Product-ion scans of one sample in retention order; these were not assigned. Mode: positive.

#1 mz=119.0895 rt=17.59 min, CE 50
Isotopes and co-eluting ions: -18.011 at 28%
  Ion m/z    Height
===================
  73.0841       100
  72.0809        65
  85.9913        28
  90.0934        26

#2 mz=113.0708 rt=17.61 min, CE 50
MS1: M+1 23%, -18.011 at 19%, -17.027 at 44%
  Ion m/z    Height
===================
  44.0494       100
 113.0710        38
  68.0497        30

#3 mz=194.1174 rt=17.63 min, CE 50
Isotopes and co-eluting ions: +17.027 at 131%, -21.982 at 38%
  Ion m/z    Height
===================
  70.0651       100
  45.0336        46
  98.0600        40
  54.7597        39
  85.6857        32
  94.2044        31
  87.4551        30
  83.6696        30

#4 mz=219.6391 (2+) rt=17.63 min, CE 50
  Ion m/z    Height
===================
  84.0806       100
 228.4311        18
 136.0752        14
  74.0599        13
 228.3994        11
  86.0964         8
  72.0808         8
  56.0496         7
  60.0445         6
  91.0542         4

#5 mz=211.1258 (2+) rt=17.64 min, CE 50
  Ion m/z    Height
===================
  84.0807       100
  98.0602        40
  70.0652        28
 228.4138        25
  64.2736        10
 107.3887        10
  94.4812        10
  91.3082         9
  98.6305         9
  89.0323         9

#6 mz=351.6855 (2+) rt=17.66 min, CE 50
  Ion m/z    Height
===================
 228.4157       100
  76.4293        23
 126.3796        22
 175.2274        22
 102.1761        21

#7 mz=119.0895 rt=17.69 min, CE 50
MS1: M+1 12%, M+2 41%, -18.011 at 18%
  Ion m/z    Height
===================
  73.0842       100
  74.0602        68
  95.1037        55
  86.1212        51

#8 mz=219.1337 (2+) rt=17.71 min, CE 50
  Ion m/z    Height
===================
  84.0807       100
  74.0600        22
 228.4079        19
  86.0964        15
 136.0755        14
  60.0444        12
  72.0811         7
 389.4899         6
  56.0494         6
 148.7778         6

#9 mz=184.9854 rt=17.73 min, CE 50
  Ion m/z    Height
===================
  47.1669       100
  68.1415        88

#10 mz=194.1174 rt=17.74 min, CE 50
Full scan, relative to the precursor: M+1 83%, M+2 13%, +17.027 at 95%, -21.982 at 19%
  Ion m/z    Height
===================
 135.0442       100
 146.8535        44
 159.9646        38

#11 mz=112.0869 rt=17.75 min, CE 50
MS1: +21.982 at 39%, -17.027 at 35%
  Ion m/z    Height
===================
  95.0606       100
 112.0872        69
  70.0652        29

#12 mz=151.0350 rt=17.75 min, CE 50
  Ion m/z    Height
===================
  46.1887       100
  45.3291        85
  40.5887        80
  40.3263        78

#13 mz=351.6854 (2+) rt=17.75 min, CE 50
  Ion m/z    Height
===================
 228.4177       100
 339.5109         6
 412.5461         6
 254.9041         6
  76.5763         5

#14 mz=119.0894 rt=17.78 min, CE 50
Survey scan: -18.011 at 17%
  Ion m/z    Height
===================
  73.0842       100
  94.7500        47
  61.8741        39
 111.4307        34
 117.0610        28

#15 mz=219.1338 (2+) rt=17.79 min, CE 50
  Ion m/z    Height
===================
  74.0599       100
  84.0808        76
  86.0965        73
 228.4240        62
  60.0443        56
  72.0807        36
  56.0495        23
 141.8947        17
 169.6693        17
 340.3877        16

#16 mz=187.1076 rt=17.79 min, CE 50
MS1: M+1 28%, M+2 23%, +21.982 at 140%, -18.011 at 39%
  Ion m/z    Height
===================
  70.0650       100
  82.5196        16
 116.9195        16
  94.0905        15
  86.7721        14
  86.5648        14

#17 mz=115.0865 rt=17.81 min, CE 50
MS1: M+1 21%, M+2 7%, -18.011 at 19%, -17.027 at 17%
  Ion m/z    Height
===================
  70.0651       100
 115.0866        10
  98.2578         4
  61.7215         4
  92.4780         3

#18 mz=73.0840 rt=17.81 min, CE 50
  Ion m/z    Height
===================
  73.0840       100
  56.0576        74

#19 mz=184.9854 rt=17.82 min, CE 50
  Ion m/z    Height
===================
 119.7072       100
  95.0505        91
  46.3572        88
 109.8448        86
  59.4309        83

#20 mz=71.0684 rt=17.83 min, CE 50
  Ion m/z    Height
===================
  71.0684       100
  56.8527         9

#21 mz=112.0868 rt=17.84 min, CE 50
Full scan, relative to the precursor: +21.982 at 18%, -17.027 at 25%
  Ion m/z    Height
===================
 112.0874       100
  95.0604        92
  70.0653        58
  60.8866        27
  50.9953        26

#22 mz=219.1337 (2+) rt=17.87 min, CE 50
  Ion m/z    Height
===================
  74.0600       100
  86.0965        76
  60.0444        48
  84.0808        46
 228.4298        43
  72.0808        43
  71.7524        23
 248.1324        18
 309.1504        16
 296.9273        15

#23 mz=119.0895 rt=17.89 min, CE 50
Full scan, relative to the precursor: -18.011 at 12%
  Ion m/z    Height
===================
  73.0841       100
 106.0938        40
  53.2255        40
  51.7719        40

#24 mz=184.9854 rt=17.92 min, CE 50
  Ion m/z    Height
===================
  44.6335       100
  86.0966        90
  47.5092        89
 175.5479        85
  55.3892        84
 140.4772        83
 128.8585        83
  65.2712        83
 110.8594        77

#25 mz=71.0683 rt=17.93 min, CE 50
  Ion m/z    Height
===================
  71.0683       100
  67.6264         7

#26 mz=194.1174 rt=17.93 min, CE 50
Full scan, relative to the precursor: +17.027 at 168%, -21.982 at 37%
  Ion m/z    Height
===================
 135.0443       100
  58.0650        41
 104.8982        31
 129.0961        27

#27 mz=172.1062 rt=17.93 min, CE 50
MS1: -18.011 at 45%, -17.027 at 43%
  Ion m/z    Height
===================
 126.1010       100
  47.7613        40
  94.6125        40
  74.6219        40
  56.7821        37
 128.2430        35
  64.2616        35

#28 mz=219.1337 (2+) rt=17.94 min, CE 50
  Ion m/z    Height
===================
  74.0598       100
  60.0444        60
  72.0808        49
  86.0963        46
 228.4325        33
 228.4027        24
 132.1016        24
  84.0806        20
  56.0494        20
 118.0866        19

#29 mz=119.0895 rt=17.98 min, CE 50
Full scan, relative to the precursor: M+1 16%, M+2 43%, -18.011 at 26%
  Ion m/z    Height
===================
  73.0842       100
  72.0808        46
  72.4812        43
  82.7619        35
 117.4194        33
  50.3262        33
  94.8439        33
  87.8253        31
  48.3625        31
 111.6802        30

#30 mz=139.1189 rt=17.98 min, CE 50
  Ion m/z    Height
===================
  70.0651       100
  92.1101        84
  81.1065        48

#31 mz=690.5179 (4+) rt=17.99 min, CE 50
  Ion m/z    Height
===================
 228.4225       100
1839.8856        14
 659.2648        13
 540.3972        12

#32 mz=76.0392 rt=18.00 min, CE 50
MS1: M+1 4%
  Ion m/z    Height
===================
  76.0393       100
  59.0676        49

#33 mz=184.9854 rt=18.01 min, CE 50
  Ion m/z    Height
===================
  77.6381       100
  63.0096        98
  48.8969        93
  44.3896        83

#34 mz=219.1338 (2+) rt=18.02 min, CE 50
  Ion m/z    Height
===================
  74.0597       100
  60.0443        84
  86.0965        62
 228.4273        49
  72.0806        43
 228.3983        31
  84.0808        25
  56.0493        24
 173.1288        24
 132.1020        20

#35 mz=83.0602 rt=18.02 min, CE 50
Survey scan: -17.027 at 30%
  Ion m/z    Height
===================
  83.0603       100
  42.0339        31

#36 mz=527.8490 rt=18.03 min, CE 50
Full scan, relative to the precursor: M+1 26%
  Ion m/z    Height
===================
 228.4198       100
 147.2083        27
  88.1775        26
 245.7812        26
  86.3432        25
 395.0754        24
  60.9990        23
  86.1716        22

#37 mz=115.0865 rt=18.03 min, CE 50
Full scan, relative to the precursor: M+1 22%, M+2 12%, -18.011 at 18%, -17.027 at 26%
  Ion m/z    Height
===================
  70.0651       100
 115.0866        10
  70.2322         5
  61.7308         4

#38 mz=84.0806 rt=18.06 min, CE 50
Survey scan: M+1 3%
  Ion m/z    Height
===================
  84.0807       100
  56.0495        28

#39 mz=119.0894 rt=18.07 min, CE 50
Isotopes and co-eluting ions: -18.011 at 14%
  Ion m/z    Height
===================
  73.0841       100
  40.1297        35
  52.0819        34
  83.7101        33
  56.3241        32
  42.1668        29

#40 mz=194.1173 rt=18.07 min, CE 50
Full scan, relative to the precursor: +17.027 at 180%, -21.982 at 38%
  Ion m/z    Height
===================
 135.0442       100
  74.3481        47
  55.8820        46

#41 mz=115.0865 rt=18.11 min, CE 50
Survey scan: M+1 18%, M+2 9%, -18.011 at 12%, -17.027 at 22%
  Ion m/z    Height
===================
  70.0651       100
 115.0868         7
  62.7395         4
  76.8400         4
  84.4597         4
  57.7507         4
  75.3878         3

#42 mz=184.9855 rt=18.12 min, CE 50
  Ion m/z    Height
===================
  50.9045       100
 119.7295        87
  49.0459        85
  91.0350        81
  52.3291        79
  48.7970        75

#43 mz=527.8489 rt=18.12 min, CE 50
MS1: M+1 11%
  Ion m/z    Height
===================
 228.4063       100
 191.1716        60
 462.6002        58
 105.4302        58
 228.3812        57
  74.8726        54
 228.4684        52
 366.9941        49
  82.7982        48

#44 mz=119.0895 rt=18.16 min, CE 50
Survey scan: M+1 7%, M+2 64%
  Ion m/z    Height
===================
  73.0841       100
  64.5780        60
  48.4445        60
  74.1962        58
 107.0676        56

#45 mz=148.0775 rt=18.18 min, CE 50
  Ion m/z    Height
===================
  84.0443       100
  85.0844        44
  56.0491        16

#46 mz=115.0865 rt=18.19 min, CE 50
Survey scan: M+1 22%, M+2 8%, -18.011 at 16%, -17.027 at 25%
  Ion m/z    Height
===================
  70.0650       100
 115.0867        11
  67.6717         5
  90.3352         4
 110.8439         4

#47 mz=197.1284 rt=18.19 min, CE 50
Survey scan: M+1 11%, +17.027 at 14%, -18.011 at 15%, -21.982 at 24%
  Ion m/z    Height
===================
  70.0652       100
 197.1302        54
  84.0446        49
  72.0806        41

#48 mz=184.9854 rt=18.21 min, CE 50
  Ion m/z    Height
===================
  86.0964       100
  69.2284        69
  48.9931        67
 102.3053        62
  80.6671        61
  96.5758        60

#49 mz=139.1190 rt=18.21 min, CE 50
  Ion m/z    Height
===================
  70.0652       100
 139.1227        77
 111.0914        66
  92.1102        58
  71.8914        48

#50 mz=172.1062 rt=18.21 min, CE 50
  Ion m/z    Height
===================
  57.1206       100
  79.9589        97
  46.9904        87
  55.3650        86
 140.3456        85
 106.6051        83
  46.8580        81

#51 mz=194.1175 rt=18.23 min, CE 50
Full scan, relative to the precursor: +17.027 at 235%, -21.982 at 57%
  Ion m/z    Height
===================
 135.0441       100
 146.1627        58
  45.8832        54
  59.2902        51
  99.0225        51
 144.7477        47

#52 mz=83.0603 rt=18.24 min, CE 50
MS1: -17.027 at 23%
  Ion m/z    Height
===================
  83.0605       100
  42.0338        43

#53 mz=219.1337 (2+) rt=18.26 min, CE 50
  Ion m/z    Height
===================
  74.0600       100
  86.0963        76
 228.4257        62
  60.0444        55
  72.0808        33
 118.0861        21
 245.9341        20
  63.2654        19
  94.8794        19
 195.6214        19

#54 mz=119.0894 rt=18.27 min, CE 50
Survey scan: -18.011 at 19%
  Ion m/z    Height
===================
  73.0842       100
 119.0896        31
 115.8336        29
  48.4806        26
  47.1434        26
  55.1265        24

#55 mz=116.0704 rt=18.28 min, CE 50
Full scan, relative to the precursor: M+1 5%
  Ion m/z    Height
===================
  70.0650       100
 116.0705        22

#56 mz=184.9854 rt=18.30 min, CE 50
  Ion m/z    Height
===================
  86.9272       100
  92.7500        83
 158.4224        81
  58.0244        70
  59.3860        70
 155.0258        69
  78.5371        65

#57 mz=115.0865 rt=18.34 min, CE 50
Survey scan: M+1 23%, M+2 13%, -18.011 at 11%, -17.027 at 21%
  Ion m/z    Height
===================
  70.0650       100
 115.0865        10
  71.2927         5
  97.0759         5
  61.6400         4

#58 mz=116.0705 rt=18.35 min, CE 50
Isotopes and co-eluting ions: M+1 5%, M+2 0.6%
  Ion m/z    Height
===================
  70.0650       100
 116.0705        22

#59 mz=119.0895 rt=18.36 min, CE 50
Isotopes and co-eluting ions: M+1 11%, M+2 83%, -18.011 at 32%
  Ion m/z    Height
===================
  73.0841       100
  56.0578        62
  47.9071        50
  82.6186        50

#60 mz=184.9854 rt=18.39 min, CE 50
  Ion m/z    Height
===================
  61.5468       100
  67.9274        99
  58.7885        93
  53.3018        90

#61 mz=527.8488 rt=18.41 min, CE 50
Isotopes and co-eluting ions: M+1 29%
  Ion m/z    Height
===================
 228.4168       100
 178.7123        17
 156.9877        16
 176.0452        14

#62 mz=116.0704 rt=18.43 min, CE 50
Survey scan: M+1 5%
  Ion m/z    Height
===================
  70.0650       100
 116.0705        21

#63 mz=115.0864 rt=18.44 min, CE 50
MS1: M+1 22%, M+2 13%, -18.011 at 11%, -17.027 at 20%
  Ion m/z    Height
===================
  70.0650       100
  49.1572         4
  78.1458         4
  60.1727         4
  91.8883         3

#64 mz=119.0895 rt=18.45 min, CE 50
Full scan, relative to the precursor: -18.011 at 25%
  Ion m/z    Height
===================
  73.0840       100
  85.2194        47
 110.5282        45
  93.5665        44
  60.3062        43
  40.2963        41

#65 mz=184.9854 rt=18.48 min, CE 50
  Ion m/z    Height
===================
  82.3966       100
 169.0336        94
  96.9842        91
 118.1120        90
 104.5760        89
  92.4768        84
  45.1108        83
 140.7838        83

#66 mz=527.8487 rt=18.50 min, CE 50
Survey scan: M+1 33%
  Ion m/z    Height
===================
 228.4113       100
 338.7452        19
 455.1380        19
 125.5508        17
 133.9895        17
 261.6629        17

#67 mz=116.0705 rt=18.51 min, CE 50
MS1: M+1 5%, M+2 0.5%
  Ion m/z    Height
===================
  70.0650       100
 116.0705        22

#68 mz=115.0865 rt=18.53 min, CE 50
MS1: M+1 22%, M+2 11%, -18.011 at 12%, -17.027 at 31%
  Ion m/z    Height
===================
  70.0651       100
 115.0869         5
  66.0342         4
  84.9161         4
  84.9537         4

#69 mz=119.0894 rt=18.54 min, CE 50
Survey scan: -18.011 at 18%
  Ion m/z    Height
===================
  73.0842       100
  72.0807        43
  77.0747        34
  63.0149        28

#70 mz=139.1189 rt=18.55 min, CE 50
  Ion m/z    Height
===================
  70.0651       100
  92.1109        78

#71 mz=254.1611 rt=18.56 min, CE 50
  Ion m/z    Height
===================
 228.4309       100
 228.3991        53
 195.1131        46
  68.3249        21
  60.2233        19
  70.0649        19
  58.1647        18
 157.5103        18

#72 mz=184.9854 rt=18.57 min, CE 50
  Ion m/z    Height
===================
 116.9721       100
  84.7969        93
  48.9909        91
  86.1389        88
  79.5419        87
  51.3389        86
 105.0692        82
  49.8399        74

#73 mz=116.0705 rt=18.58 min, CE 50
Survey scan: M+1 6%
  Ion m/z    Height
===================
  70.0650       100
 116.0705        24

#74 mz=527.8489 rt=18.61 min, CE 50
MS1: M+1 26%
  Ion m/z    Height
===================
 228.4213       100
 316.1134        59
  56.1765        58
  99.7735        53

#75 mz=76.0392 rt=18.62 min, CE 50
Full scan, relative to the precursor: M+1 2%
  Ion m/z    Height
===================
  76.0392       100
  69.6823        28

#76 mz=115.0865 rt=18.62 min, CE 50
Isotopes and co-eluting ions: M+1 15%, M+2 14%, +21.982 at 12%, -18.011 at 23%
  Ion m/z    Height
===================
  70.0650       100
 115.0866         7

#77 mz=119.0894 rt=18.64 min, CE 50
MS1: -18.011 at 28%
  Ion m/z    Height
===================
  73.0842       100
  78.4268        36
 112.7274        32
  83.1330        30
  91.2440        29
  66.0466        27
  99.8022        27
  52.5443        27
  60.5379        26

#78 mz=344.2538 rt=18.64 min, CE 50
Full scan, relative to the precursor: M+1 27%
  Ion m/z    Height
===================
 228.4170       100
 182.0950        34
 117.8976        33
 115.2294        31
  83.1019        30
 171.2480        29
  95.6251        28
 101.2955        28
  58.6509        27
  55.3730        27

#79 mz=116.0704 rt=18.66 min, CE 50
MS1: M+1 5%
  Ion m/z    Height
===================
  70.0650       100
 116.0705        22

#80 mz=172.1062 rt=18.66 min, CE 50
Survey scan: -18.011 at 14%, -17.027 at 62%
  Ion m/z    Height
===================
 126.1011       100
 153.7227        40
 111.2864        39

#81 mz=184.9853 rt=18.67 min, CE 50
  Ion m/z    Height
===================
  77.9992       100
  62.9626        88
 111.8837        83

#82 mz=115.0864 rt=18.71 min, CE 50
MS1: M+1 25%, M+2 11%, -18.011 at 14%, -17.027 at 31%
  Ion m/z    Height
===================
  70.0650       100
 115.0868         6
 100.7355         4
  54.1842         4
  42.6548         4

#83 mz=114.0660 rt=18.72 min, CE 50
  Ion m/z    Height
===================
 114.0664       100
  44.0494        99
  68.0493        61
  42.9629        22
  45.0600        22

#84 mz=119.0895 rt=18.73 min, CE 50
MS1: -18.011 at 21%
  Ion m/z    Height
===================
  73.0841       100
  74.9151        47
  40.6159        46
  40.8394        45
  72.8261        43

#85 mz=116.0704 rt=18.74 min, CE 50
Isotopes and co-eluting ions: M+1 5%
  Ion m/z    Height
===================
  70.0651       100
 116.0705        23

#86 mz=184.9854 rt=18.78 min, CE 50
  Ion m/z    Height
===================
  46.2777       100
 159.4772        94
  56.5507        85
  53.5812        81
  81.3288        79
 139.8218        76

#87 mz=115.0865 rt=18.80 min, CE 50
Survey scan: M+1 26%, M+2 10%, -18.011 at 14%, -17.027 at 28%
  Ion m/z    Height
===================
  70.0650       100
 115.0870         7
  64.8159         4
  97.0766         4
  76.2923         4
  87.3631         4

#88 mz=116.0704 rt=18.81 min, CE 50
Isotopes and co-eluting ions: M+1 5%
  Ion m/z    Height
===================
  70.0651       100
 116.0706        23

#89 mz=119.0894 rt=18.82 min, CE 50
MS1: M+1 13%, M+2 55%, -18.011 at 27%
  Ion m/z    Height
===================
  73.0841       100
  73.9076        47
  46.5111        47
  63.8229        46
 113.9836        42
 104.4269        40

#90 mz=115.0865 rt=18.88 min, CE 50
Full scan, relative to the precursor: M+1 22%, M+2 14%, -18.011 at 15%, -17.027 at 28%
  Ion m/z    Height
===================
  70.0650       100
 115.0875         5
 101.7709         4

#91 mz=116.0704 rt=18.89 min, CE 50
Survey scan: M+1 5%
  Ion m/z    Height
===================
  70.0650       100
 116.0705        22

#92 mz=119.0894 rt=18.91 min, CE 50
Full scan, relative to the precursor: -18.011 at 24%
  Ion m/z    Height
===================
  73.0842       100
  75.4163        33
  83.6477        32
  85.5178        30

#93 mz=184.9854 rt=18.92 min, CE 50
  Ion m/z    Height
===================
  97.6739       100
  45.9253        98
  95.8726        94
  96.7606        89
 172.2823        89

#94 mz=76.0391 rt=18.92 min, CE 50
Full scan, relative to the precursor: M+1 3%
  Ion m/z    Height
===================
  76.0393       100
  55.3315        39

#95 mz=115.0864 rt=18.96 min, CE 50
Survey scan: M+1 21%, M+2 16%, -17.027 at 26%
  Ion m/z    Height
===================
  70.0650       100
 115.0871        11
  63.0740         5
  71.5809         4
 102.7352         4
  44.2275         4

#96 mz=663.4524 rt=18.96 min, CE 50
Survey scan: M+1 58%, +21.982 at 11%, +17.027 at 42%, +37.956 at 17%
  Ion m/z    Height
===================
 495.2640       100
 327.0789        69
 439.2084        30
 383.1394        30
  91.0546        18
 570.8469        17
 127.8376        15

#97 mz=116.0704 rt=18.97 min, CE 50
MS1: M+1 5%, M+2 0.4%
  Ion m/z    Height
===================
  70.0651       100
 116.0706        22

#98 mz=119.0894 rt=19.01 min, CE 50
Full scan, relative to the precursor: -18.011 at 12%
  Ion m/z    Height
===================
  73.0841       100
  62.2481        36
  67.9601        35
  49.4395        32

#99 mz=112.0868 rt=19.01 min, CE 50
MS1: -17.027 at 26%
  Ion m/z    Height
===================
 112.0870       100
  95.0609        78
  70.0650        51
  87.1169        36
 109.8711        32
  60.0480        32

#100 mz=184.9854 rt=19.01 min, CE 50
  Ion m/z    Height
===================
 127.6790       100
  75.5312        84
  53.1214        83
  67.2027        79

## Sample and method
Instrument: Thermo Orbitrap Exploris 240
Run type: pooled QC
Run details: material: Bacterial cells
Study: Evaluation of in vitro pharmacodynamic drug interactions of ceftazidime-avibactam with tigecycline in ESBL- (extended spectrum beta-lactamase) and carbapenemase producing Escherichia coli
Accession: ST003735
